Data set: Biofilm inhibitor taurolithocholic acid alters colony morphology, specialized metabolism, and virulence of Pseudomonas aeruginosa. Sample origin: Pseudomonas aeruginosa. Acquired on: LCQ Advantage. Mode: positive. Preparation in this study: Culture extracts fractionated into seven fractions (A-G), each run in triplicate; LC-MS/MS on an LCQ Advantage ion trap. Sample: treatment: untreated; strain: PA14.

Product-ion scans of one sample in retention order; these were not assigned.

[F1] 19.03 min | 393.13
113.25 -- 35, 114.67 -- 12, 121.11 -- 25, 137.47 -- 11, 148.87 -- 999, 149.90 -- 506, 151.02 -- 42, 163.08 -- 40, 166.64 -- 382, 167.72 -- 260, 168.68 -- 17, 180.67 -- 11, 181.47 -- 32, 257.88 -- 28, 260.36 -- 286, 261.55 -- 310, 262.35 -- 14, 278.75 -- 387, 279.70 -- 880, 280.71 -- 230, 308.56 -- 17, 330.77 -- 17, 331.59 -- 11, 374.66 -- 11, 375.69 -- 15

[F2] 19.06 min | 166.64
92.72 -- 345, 98.78 -- 43, 102.56 -- 225, 108.51 -- 39, 134.56 -- 384, 137.78 -- 115, 148.79 -- 999, 152.52 -- 544, 166.75 -- 560

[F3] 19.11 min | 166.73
104.79 -- 79, 119.59 -- 166, 120.77 -- 26, 134.50 -- 975, 136.90 -- 267, 138.45 -- 89, 148.92 -- 583, 149.79 -- 91, 152.33 -- 999

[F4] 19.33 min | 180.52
82.43 -- 168, 118.80 -- 159, 120.78 -- 42, 122.50 -- 103, 146.61 -- 325, 148.61 -- 249, 162.80 -- 999, 166.49 -- 204

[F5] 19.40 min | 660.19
265.79 -- 262, 624.17 -- 999, 660.19 -- 230

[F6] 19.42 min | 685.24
267.02 -- 207, 285.66 -- 393, 298.67 -- 115, 340.56 -- 56, 354.86 -- 40, 356.06 -- 71, 357.44 -- 249, 358.49 -- 104, 359.36 -- 186, 372.50 -- 112, 373.37 -- 125, 428.84 -- 639, 429.93 -- 999, 444.54 -- 65, 461.74 -- 316, 474.16 -- 57, 573.03 -- 120, 634.99 -- 94, 648.80 -- 93, 667.67 -- 59, 685.42 -- 193

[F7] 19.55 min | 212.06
126.72 -- 214, 149.58 -- 435, 192.98 -- 999, 194.50 -- 184

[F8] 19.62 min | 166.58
74.67 -- 136, 93.00 -- 107, 106.72 -- 43, 120.58 -- 35, 122.57 -- 64, 133.79 -- 54, 134.49 -- 693, 148.85 -- 999, 152.58 -- 465, 166.86 -- 301

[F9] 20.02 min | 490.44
248.64 -- 156, 255.09 -- 62, 264.68 -- 32, 265.69 -- 29, 266.57 -- 405, 276.63 -- 35, 280.22 -- 79, 281.57 -- 40, 297.42 -- 96, 298.34 -- 472, 377.73 -- 194, 378.77 -- 999, 384.64 -- 14, 393.03 -- 90, 410.50 -- 63, 432.56 -- 33, 458.57 -- 41

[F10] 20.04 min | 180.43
104.89 -- 47, 122.73 -- 451, 134.76 -- 95, 148.60 -- 103, 162.72 -- 999

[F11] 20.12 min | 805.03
300.06 -- 17, 412.95 -- 999, 413.97 -- 914, 465.28 -- 23, 560.88 -- 26, 691.96 -- 19, 693.11 -- 49, 723.22 -- 32, 740.15 -- 13, 772.88 -- 21, 787.95 -- 22

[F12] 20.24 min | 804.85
301.99 -- 48, 413.00 -- 999, 413.98 -- 837, 468.02 -- 136, 507.33 -- 26, 546.50 -- 42, 596.30 -- 29, 759.34 -- 20
